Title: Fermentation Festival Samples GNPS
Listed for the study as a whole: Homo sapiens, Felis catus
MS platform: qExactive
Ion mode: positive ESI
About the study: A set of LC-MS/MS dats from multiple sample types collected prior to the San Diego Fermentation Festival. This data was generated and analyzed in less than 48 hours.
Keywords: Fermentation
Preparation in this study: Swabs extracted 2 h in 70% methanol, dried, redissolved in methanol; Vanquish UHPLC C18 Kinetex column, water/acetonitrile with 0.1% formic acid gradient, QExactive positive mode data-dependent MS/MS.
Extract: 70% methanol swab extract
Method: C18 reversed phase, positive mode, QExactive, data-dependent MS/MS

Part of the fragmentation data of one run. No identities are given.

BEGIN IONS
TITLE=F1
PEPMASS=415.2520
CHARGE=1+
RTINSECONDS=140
245.0692 100
263.0800 78
133.0860 38
199.1804 19
227.0588 10
265.1580 6
167.0699 6
324.3790 5
380.3622 5
138.8945 5
222.1665 5
END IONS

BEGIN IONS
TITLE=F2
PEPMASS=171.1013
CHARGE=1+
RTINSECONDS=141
125.0961 100
107.0858 59
111.0806 10
135.0804 10
101.0964 7
171.1005 5
153.0909 4
117.0698 4
101.0598 2
111.0441 2
139.0385 2
105.0700 2
109.0651 2
151.0695 2
END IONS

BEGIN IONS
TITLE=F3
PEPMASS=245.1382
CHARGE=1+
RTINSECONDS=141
125.0961 100
189.1119 64
245.1380 45
227.1269 26
171.1012 19
107.0857 19
227.0587 14
121.1011 10
135.0802 10
109.1014 9
123.0807 8
153.0907 8
199.0441 7
163.1112 6
END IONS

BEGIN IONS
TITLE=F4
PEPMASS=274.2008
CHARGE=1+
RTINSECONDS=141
233.0770 100
251.0864 68
274.2009 19
251.0607 19
248.0101 12
153.0904 11
239.1273 10
223.0910 10
179.1068 9
181.0490 8
220.0412 6
231.2453 6
116.9665 6
155.1905 6
END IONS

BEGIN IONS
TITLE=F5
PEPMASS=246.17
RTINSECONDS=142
211.1326 100
193.1222 60
125.0599 21
165.1271 13
183.1376 10
123.0804 9
126.0994 9
125.0963 6
190.1151 6
175.1116 6
121.0648 5
228.1310 4
107.0859 3
105.0337 2
END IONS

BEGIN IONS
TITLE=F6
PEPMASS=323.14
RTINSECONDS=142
305.1358 100
123.0418 8
305.1702 7
121.1010 3
195.1020 3
123.0804 3
137.0595 3
107.0857 3
149.0963 3
233.1145 2
135.0805 2
END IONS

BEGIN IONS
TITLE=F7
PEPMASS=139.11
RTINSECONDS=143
115.9702 100
139.1116 67
121.1012 30
121.0285 19
116.9660 10
111.0806 4
113.9637 2
121.0650 2
105.0697 1
111.1171 1
111.0441 1
114.9712 1
END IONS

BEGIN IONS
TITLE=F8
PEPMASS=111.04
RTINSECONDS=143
111.0806 100
111.0443 45
END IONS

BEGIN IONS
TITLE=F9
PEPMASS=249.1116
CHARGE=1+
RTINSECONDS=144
249.1118 100
159.0802 25
187.0751 25
189.0907 13
204.0779 11
231.1012 10
131.0855 9
161.0958 8
129.0699 6
171.0801 6
157.0646 6
199.0748 4
221.1164 4
216.0778 3
END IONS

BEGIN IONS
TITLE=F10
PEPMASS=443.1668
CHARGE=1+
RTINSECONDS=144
233.0780 100
291.0336 27
273.0233 21
149.0595 18
105.0336 8
247.0072 4
187.0072 2
129.1026 2
219.1012 1
110.0718 1
END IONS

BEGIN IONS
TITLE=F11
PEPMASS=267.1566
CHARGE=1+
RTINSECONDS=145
267.1561 100
249.1116 59
187.0750 13
159.0802 9
189.0906 6
231.1010 5
131.0854 4
204.0776 4
219.1013 4
161.0958 3
249.1446 3
157.0644 2
221.1168 2
129.0698 2
END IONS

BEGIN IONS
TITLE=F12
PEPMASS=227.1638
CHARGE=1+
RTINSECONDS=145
109.1014 100
151.1115 76
123.0805 52
209.1533 42
125.0961 37
127.1117 33
133.1011 26
191.1427 26
121.1012 24
107.0857 21
173.1321 21
149.1323 19
169.1220 14
167.1428 12
END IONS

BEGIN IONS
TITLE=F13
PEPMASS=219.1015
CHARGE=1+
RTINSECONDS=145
219.1012 100
189.0907 97
201.0907 44
159.0802 35
174.0672 30
105.0338 27
131.0855 22
187.0753 14
157.0645 13
163.0275 12
129.0699 11
141.0695 11
175.0752 10
169.0642 10
END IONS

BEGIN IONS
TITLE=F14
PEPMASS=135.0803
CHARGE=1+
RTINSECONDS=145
107.0858 100
135.0803 86
117.0698 12
107.0492 11
105.0701 9
119.0854 4
109.0650 3
115.0544 3
105.0446 2
109.1017 2
128.8532 1
END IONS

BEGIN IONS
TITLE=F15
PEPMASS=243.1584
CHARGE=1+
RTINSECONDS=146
107.0858 100
125.0960 90
143.1063 63
207.1376 62
149.0956 36
111.0805 35
133.1007 33
179.1067 31
123.1169 28
123.0805 27
101.0598 23
161.0954 23
151.1115 20
119.0854 19
END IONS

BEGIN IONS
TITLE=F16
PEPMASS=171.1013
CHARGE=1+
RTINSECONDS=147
125.0961 100
107.0857 71
135.0803 13
111.0808 9
101.0964 6
153.0910 5
111.0439 5
171.0994 4
109.0650 4
139.0389 4
117.0698 2
109.1013 2
101.0598 1
107.0500 1
END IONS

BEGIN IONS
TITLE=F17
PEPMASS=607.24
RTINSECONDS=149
607.2351 100
445.1826 66
444.1748 11
189.0519 6
429.1506 1
190.0596 1
430.1591 1
577.2242 1
END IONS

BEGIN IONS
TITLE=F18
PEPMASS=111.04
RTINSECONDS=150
111.0806 100
111.0442 36
END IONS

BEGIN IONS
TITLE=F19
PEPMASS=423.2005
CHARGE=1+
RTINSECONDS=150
167.0701 100
423.1948 37
193.0857 20
163.0751 16
161.0596 10
181.0854 5
131.0491 5
149.0592 5
405.1882 5
107.0492 4
151.0748 4
133.0648 3
137.0594 3
181.0494 3
END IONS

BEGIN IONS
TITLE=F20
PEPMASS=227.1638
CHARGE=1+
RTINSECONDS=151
109.1014 100
151.1116 64
123.0806 36
127.1118 32
209.1535 32
125.0962 21
191.1428 18
149.1324 17
133.1012 17
173.1323 14
169.1220 12
121.1014 12
107.0858 12
167.1429 10
END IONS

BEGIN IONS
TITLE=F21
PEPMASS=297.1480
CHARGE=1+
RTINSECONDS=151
237.0906 100
279.1374 74
261.1270 54
211.0752 33
223.0754 32
223.1109 22
133.0647 20
251.1426 14
251.1062 13
233.0960 11
199.0753 10
107.0495 9
219.0805 9
221.0960 8
END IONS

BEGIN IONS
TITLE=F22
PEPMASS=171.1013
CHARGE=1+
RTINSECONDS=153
125.0961 100
107.0857 68
135.0806 11
111.0808 10
101.0967 8
153.0909 5
117.0698 4
151.0696 4
105.0700 2
111.0441 2
101.0603 2
171.1001 2
160.0753 1
109.1013 1
END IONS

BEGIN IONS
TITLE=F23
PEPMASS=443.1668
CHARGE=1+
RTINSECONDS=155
233.0781 100
291.0335 41
273.0231 36
149.0596 31
247.0069 9
105.0337 7
187.0078 4
339.0914 3
295.1033 3
220.9918 3
303.0701 1
369.2235 1
273.0686 1
END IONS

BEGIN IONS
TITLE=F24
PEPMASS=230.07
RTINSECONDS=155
105.0338 100
197.0118 32
163.0276 31
149.0596 14
215.0228 14
207.0531 14
179.0011 7
181.0380 5
110.1049 5
145.0169 4
119.0017 2
109.1015 2
106.0368 2
225.0644 1
END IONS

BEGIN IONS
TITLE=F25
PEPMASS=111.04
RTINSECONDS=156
111.0807 100
111.0442 46
END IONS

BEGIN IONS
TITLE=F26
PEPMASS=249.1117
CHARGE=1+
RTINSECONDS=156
249.1117 100
187.0751 27
159.0803 26
189.0908 15
204.0779 13
131.0856 12
231.1012 12
161.0958 9
129.0698 7
171.0803 6
157.0646 5
221.1165 5
216.0779 5
199.0747 4
END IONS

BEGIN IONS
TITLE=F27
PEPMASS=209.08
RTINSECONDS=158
177.0544 100
209.0806 55
191.0700 54
149.0595 47
145.0282 35
121.0649 30
131.0491 18
191.1063 16
103.0545 15
181.0856 14
145.1012 14
163.1115 13
153.0545 12
107.0858 11
END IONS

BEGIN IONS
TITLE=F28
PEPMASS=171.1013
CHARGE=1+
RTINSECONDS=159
125.0962 100
107.0858 68
135.0805 13
101.0966 8
111.0805 7
171.1001 4
101.0603 4
117.0700 4
105.0705 2
149.0122 2
109.0650 2
109.1016 2
153.0906 2
111.0446 1
END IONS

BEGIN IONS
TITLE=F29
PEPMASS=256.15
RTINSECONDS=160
105.0338 100
163.0277 52
143.0359 45
107.0494 44
245.0695 40
169.0436 32
149.0598 20
158.9963 17
227.0590 15
152.0413 14
181.0380 14
221.1167 11
178.0491 10
145.0170 9
END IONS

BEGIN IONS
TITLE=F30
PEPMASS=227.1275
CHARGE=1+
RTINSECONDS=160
227.1274 100
125.0961 49
189.1119 28
171.1014 13
107.0858 11
109.1014 7
135.0802 6
153.0907 5
143.1064 3
163.1113 3
111.0807 2
121.1012 2
123.0804 1
117.0702 1
END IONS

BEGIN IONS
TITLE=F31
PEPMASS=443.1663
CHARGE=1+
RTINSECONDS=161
233.0780 100
291.0338 51
273.0231 40
149.0596 38
247.0078 12
105.0337 8
187.0078 7
339.0917 5
295.1019 3
233.1156 3
303.0700 3
220.9918 2
283.0653 1
273.0708 1
END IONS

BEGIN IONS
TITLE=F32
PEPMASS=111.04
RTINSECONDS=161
106.6386 100
END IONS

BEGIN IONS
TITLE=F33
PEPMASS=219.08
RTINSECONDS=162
105.0338 100
163.0275 44
189.0907 28
201.0907 14
149.0596 11
174.0673 10
143.0358 10
159.0803 9
181.0380 9
145.0171 8
177.0907 7
131.0856 6
197.0119 5
157.0647 5
END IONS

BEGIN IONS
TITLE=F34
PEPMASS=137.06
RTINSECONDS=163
137.0596 100
122.0363 15
119.0857 7
109.1015 7
109.0649 3
END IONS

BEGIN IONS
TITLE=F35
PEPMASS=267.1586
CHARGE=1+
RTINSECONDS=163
209.1169 100
249.1481 37
267.1568 36
191.1063 25
189.1271 20
167.1064 20
231.1377 18
207.1376 18
149.0960 15
123.0804 13
125.0597 10
121.1011 9
163.1113 8
141.0908 8
END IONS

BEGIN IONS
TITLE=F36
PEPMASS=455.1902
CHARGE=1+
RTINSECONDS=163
127.0390 100
107.0494 59
103.0392 45
109.0287 28
215.0700 27
145.0495 16
185.0954 14
257.1161 11
149.0961 10
233.0798 9
215.1055 7
147.0438 7
173.0593 7
197.0597 6
END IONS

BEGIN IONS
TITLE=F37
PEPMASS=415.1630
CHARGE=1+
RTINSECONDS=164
245.0693 100
263.0798 64
227.0583 17
415.1622 8
261.0411 2
209.0470 1
END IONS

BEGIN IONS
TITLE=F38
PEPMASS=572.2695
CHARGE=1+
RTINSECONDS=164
167.0701 100
193.0856 34
163.0751 25
355.1532 11
181.0856 10
233.1168 7
323.1272 6
161.0594 5
151.0751 5
237.1115 5
179.0699 5
177.0907 4
187.0749 3
387.1793 3
END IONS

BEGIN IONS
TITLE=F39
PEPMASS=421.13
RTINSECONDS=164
359.1328 100
377.1433 70
341.1225 45
233.0758 36
269.0495 34
383.1641 34
293.0857 30
323.1116 25
125.0961 13
403.1219 10
251.0386 8
189.1121 8
279.0699 7
109.1014 5
END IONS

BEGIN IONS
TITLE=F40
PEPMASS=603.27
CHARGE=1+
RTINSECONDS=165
415.1632 100
245.0692 79
263.0797 54
227.0580 9
397.1526 2
433.1745 2
588.1802 1
END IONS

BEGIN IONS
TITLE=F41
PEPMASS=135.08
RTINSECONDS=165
135.0804 100
107.0858 44
117.0699 15
105.0702 5
107.0493 5
115.0543 3
109.0651 2
109.1011 1
105.0449 1
119.0850 1
124.0464 1
END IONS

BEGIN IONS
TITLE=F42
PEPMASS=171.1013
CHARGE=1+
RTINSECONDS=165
125.0961 100
107.0857 64
135.0803 11
111.0804 9
101.0965 9
162.8706 2
121.1089 2
137.1548 2
140.9795 2
END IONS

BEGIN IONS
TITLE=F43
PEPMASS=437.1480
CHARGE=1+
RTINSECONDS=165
245.0691 100
263.0797 61
437.1471 19
227.0584 17
267.0532 11
315.1106 9
419.1369 4
285.0649 2
197.0113 2
END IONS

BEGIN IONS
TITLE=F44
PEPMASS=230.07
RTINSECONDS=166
105.0338 100
197.0119 38
163.0276 29
149.0596 16
215.0224 14
207.0537 13
179.0012 7
181.0381 7
110.1048 6
145.0169 5
109.1013 4
119.0018 3
160.9910 2
106.0371 2
END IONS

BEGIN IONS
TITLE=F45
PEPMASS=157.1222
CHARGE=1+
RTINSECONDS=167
139.1116 100
121.1012 89
111.1171 25
157.1219 10
111.0806 5
101.0602 4
115.9640 3
139.0750 1
101.0233 1
129.0698 1
115.1119 1
142.0782 1
END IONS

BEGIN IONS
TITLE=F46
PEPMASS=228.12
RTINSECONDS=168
149.0596 100
105.0338 27
164.1154 4
223.0754 4
175.1120 3
122.1046 3
146.1043 1
END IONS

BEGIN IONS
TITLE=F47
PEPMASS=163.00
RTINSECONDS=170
139.9821 100
116.9663 27
119.0017 10
100.9913 7
105.0338 4
145.0168 3
137.0123 2
145.0644 1
107.0857 1
END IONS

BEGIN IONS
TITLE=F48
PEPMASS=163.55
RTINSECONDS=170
139.9820 100
116.9663 33
140.9818 27
119.0017 11
105.0338 11
100.9914 7
117.9662 7
137.0120 4
145.0643 3
145.0165 3
145.1010 2
131.0493 2
107.0857 2
123.0443 2
END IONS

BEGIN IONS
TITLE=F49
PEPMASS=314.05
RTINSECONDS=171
247.0076 100
220.9921 48
291.0336 37
105.0337 31
273.0233 28
261.0235 11
116.9663 6
152.0422 4
202.9812 4
219.0129 3
204.9978 3
187.0075 1
151.0389 1
149.0596 1
END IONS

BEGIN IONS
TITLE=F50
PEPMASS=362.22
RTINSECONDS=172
133.0859 100
102.0678 42
177.1125 17
124.0808 11
291.1944 5
149.0598 4
150.0632 3
105.0338 3
111.0730 3
209.1538 3
107.0865 2
121.1015 2
127.0754 2
165.0898 2
END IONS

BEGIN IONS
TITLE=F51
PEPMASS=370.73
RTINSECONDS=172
133.0858 100
102.0678 40
285.0091 38
177.1119 19
105.0338 15
124.0804 12
146.0936 8
283.0263 7
238.9997 3
131.0704 3
355.0701 3
265.0147 3
268.9795 3
303.0193 2
END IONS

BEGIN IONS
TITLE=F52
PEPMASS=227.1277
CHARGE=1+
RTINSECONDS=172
121.1012 100
163.1115 77
135.1167 52
145.1010 37
139.1116 35
227.1272 31
107.0858 29
181.1221 27
119.0857 19
109.1014 16
123.0805 16
153.1273 16
111.0442 15
191.1065 15
END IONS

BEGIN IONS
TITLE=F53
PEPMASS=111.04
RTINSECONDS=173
111.0806 100
111.0444 44
END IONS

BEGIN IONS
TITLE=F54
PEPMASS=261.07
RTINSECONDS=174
238.0550 100
215.0390 37
116.9663 18
139.9819 16
149.0231 4
197.0278 3
131.9531 1
105.0337 1
123.1169 1
105.0701 1
226.1519 1
END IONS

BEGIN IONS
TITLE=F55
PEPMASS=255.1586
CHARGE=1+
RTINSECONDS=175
169.0857 100
149.0596 51
141.0910 27
121.0285 25
123.0804 18
105.0339 17
209.1534 14
151.0752 13
181.0492 11
237.1480 11
255.1575 10
121.1010 9
179.0704 9
107.0857 9
END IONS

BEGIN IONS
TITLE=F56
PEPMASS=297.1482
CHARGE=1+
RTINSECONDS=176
133.0648 100
107.0494 42
279.1372 29
237.0907 29
131.0492 26
211.0753 19
199.0752 14
132.0570 11
225.0909 10
105.0702 9
223.0752 6
175.1114 6
133.1010 5
159.0803 4
END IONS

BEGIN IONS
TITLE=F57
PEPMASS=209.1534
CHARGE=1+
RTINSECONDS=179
153.0909 100
111.0442 95
163.1115 84
109.1014 78
135.1167 77
133.1011 74
111.0806 73
107.0857 71
153.1271 58
145.1011 58
149.0596 55
121.1013 50
209.1532 50
173.1322 47
END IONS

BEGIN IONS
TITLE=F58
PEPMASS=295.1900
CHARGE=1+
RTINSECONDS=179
153.0908 100
135.0804 56
193.1220 47
211.1325 38
295.1871 36
107.0858 34
277.1200 32
237.0901 31
211.0751 31
181.0493 30
123.0804 29
209.1168 27
133.1010 27
109.0650 27
END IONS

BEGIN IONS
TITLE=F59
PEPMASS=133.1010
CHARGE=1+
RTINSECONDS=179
133.1011 100
105.0702 87
131.0855 7
117.0707 1
END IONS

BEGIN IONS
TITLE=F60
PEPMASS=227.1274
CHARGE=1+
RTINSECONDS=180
163.1115 100
181.1221 72
111.0443 70
153.1272 62
121.0285 54
135.1167 50
145.1010 38
227.1273 38
191.1065 28
121.1012 24
107.0858 20
111.0806 20
109.1013 19
165.0545 18
END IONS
